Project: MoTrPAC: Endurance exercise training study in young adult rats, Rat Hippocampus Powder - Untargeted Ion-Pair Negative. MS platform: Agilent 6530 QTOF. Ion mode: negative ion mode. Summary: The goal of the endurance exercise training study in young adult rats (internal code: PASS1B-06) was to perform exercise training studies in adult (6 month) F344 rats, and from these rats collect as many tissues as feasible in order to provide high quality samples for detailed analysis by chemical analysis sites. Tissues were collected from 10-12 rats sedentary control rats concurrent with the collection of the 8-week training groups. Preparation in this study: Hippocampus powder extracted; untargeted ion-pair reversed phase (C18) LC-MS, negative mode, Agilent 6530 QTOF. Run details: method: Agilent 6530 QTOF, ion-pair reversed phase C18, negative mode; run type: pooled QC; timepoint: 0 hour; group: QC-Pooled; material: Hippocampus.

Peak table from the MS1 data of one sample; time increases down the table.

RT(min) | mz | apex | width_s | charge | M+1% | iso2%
14.23 | 934.041 | 1.1e3 | 18 | - | - | -
14.23 | 991.039 | 1.1e3 | 14 | - | - | -
14.23 | 979.014 | 1.0e3 | 5 | - | - | -
14.23 | 989.025 | 1.0e3 | 5 | - | - | -
14.23 | 1008.044 | 9.5e2 | 12 | - | - | -
14.23 | 948.057 | 8.6e2 | 11 | - | - | -
14.25 | 1124.057 | 1.6e3 | 20 | - | - | -
14.25 | 1084.055 | 1.5e3 | 9 | - | - | -
14.26 | 1077.017 | 1.7e3 | 17 | - | - | -
14.26 | 962.028 | 1.3e3 | 8 | - | - | -
14.26 | 1071.026 | 1.3e3 | 7 | - | - | -
14.26 | 947.002 | 8.7e2 | 9 | - | - | -
14.28 | 911.739 | 3.0e3 | 17 | - | - | -
14.28 | 656.813 | 2.9e3 | 7 | - | - | -
14.28 | 1191.019 | 2.2e3 | 10 | - | - | -
14.28 | 401.888 | 2.0e3 | 17 | - | - | -
14.28 | 1122.997 | 2.0e3 | 15 | - | - | -
14.28 | 1161.033 | 2.0e3 | 21 | - | - | -
14.28 | 1165.018 | 1.9e3 | 12 | - | - | -
14.28 | 1143.011 | 1.8e3 | 12 | - | - | -
14.28 | 1002.025 | 1.7e3 | 9 | - | - | -
14.28 | 1079.014 | 1.5e3 | 8 | - | - | -
14.28 | 1132.041 | 1.4e3 | 12 | - | - | -
14.28 | 1058.034 | 1.4e3 | 17 | - | - | -
14.28 | 1127.009 | 1.4e3 | 17 | - | - | -
14.28 | 994.022 | 1.3e3 | 11 | - | - | -
14.28 | 999.009 | 1.2e3 | 4 | 1 | 93 | -
14.28 | 995.008 | 1.1e3 | 9 | - | - | -
14.28 | 987.003 | 1.1e3 | 13 | - | - | -
14.30 | 996.715 | 3.7e3 | 14 | - | - | -
14.30 | 1084.019 | 1.8e3 | 14 | 1 | 91 | -
14.30 | 1163.024 | 1.8e3 | 10 | - | - | -
14.30 | 1144.032 | 1.7e3 | 10 | - | - | -
14.30 | 1170.029 | 1.7e3 | 18 | - | - | -
14.30 | 1111.024 | 1.6e3 | 11 | - | - | -
14.30 | 1053.007 | 1.6e3 | 17 | - | - | -
14.30 | 1197.018 | 1.6e3 | 7 | - | - | -
14.30 | 1056.015 | 1.6e3 | 16 | - | - | -
14.30 | 1181.016 | 1.5e3 | 10 | - | - | -
14.30 | 1107.012 | 1.5e3 | 17 | - | - | -
14.30 | 1195.022 | 1.5e3 | 8 | - | - | -
14.30 | 486.863 | 1.3e3 | 10 | - | - | -
14.31 | 942.048 | 8.5e2 | 24 | - | - | -
14.33 | 1038.002 | 2.3e3 | 17 | - | - | -
14.33 | 1086.027 | 2.0e3 | 26 | - | - | -
14.33 | 316.913 | 1.8e3 | 17 | - | - | -
14.33 | 1142.038 | 1.8e3 | 7 | - | - | -
14.33 | 1125.016 | 1.8e3 | 11 | - | - | -
14.33 | 1121.016 | 1.8e3 | 14 | - | - | -
14.33 | 1130.034 | 1.8e3 | 9 | - | - | -
14.33 | 1146.022 | 1.8e3 | 17 | 1 | 82 | 98
14.33 | 1185.020 | 1.7e3 | 10 | - | - | -
14.33 | 1116.028 | 1.7e3 | 16 | - | - | -
14.33 | 1155.019 | 1.7e3 | 14 | 1 | 104 | 96
14.33 | 1032.029 | 1.7e3 | 23 | - | - | -
14.33 | 1110.034 | 1.6e3 | 9 | - | - | -
14.33 | 1082.020 | 1.6e3 | 12 | - | - | -
14.33 | 1033.013 | 1.6e3 | 17 | - | - | -
14.33 | 988.017 | 1.6e3 | 25 | - | - | -
14.33 | 986.020 | 1.5e3 | 27 | - | - | -
14.33 | 1096.033 | 1.4e3 | 26 | - | - | -
14.33 | 1119.009 | 1.3e3 | 19 | - | - | -
14.33 | 1029.012 | 1.3e3 | 15 | - | - | -
14.33 | 934.012 | 1.2e3 | 13 | 1 | 66 | -
14.33 | 938.028 | 1.0e3 | 6 | - | - | -
14.33 | 971.023 | 9.8e2 | 13 | - | - | -
14.33 | 975.023 | 8.6e2 | 9 | - | - | -
14.35 | 1173.028 | 2.2e3 | 6 | - | - | -
14.35 | 1192.075 | 1.6e3 | 20 | - | - | -
14.35 | 1045.041 | 1.4e3 | 33 | - | - | -
14.35 | 1109.023 | 1.4e3 | 10 | - | - | -
14.35 | 932.011 | 1.0e3 | 8 | - | - | -
14.36 | 130.941 | 2.7e3 | 17 | - | - | -
14.36 | 468.274 | 2.6e3 | 17 | - | - | -
14.36 | 1166.029 | 1.8e3 | 10 | - | - | -
14.36 | 1139.018 | 1.6e3 | 10 | - | - | -
14.36 | 1017.011 | 1.6e3 | 10 | - | - | -
14.36 | 1114.027 | 1.6e3 | 12 | - | - | -
14.36 | 1073.008 | 1.5e3 | 9 | 1 | 106 | 78
14.36 | 586.317 | 1.5e3 | 17 | - | - | -
14.36 | 1120.037 | 1.5e3 | 24 | - | - | -
14.36 | 112.984 | 1.4e3 | 9 | - | - | -
14.36 | 1092.038 | 1.4e3 | 7 | - | - | -
14.36 | 998.014 | 1.4e3 | 6 | - | - | -
14.36 | 1115.016 | 1.3e3 | 7 | - | - | -
14.36 | 1003.012 | 1.3e3 | 14 | - | - | -
14.36 | 966.008 | 1.2e3 | 7 | - | - | -
14.36 | 940.011 | 1.2e3 | 29 | - | - | -
14.36 | 491.310 | 9.2e2 | 12 | - | - | -
14.36 | 922.012 | 8.8e2 | 14 | - | - | -
14.38 | 1154.029 | 1.9e3 | 28 | - | - | -
14.38 | 1182.026 | 1.8e3 | 18 | 1 | 82 | -
14.38 | 1150.026 | 1.8e3 | 22 | - | - | -
14.38 | 1158.032 | 1.7e3 | 31 | - | - | -
14.38 | 1192.024 | 1.7e3 | 8 | 1 | 97 | -
14.38 | 1078.018 | 1.7e3 | 23 | - | - | -
14.38 | 1189.017 | 1.6e3 | 9 | - | - | -
14.38 | 1014.023 | 1.6e3 | 18 | - | - | -
14.38 | 1104.021 | 1.5e3 | 11 | - | - | -
14.38 | 958.012 | 1.5e3 | 11 | 1 | 63 | -
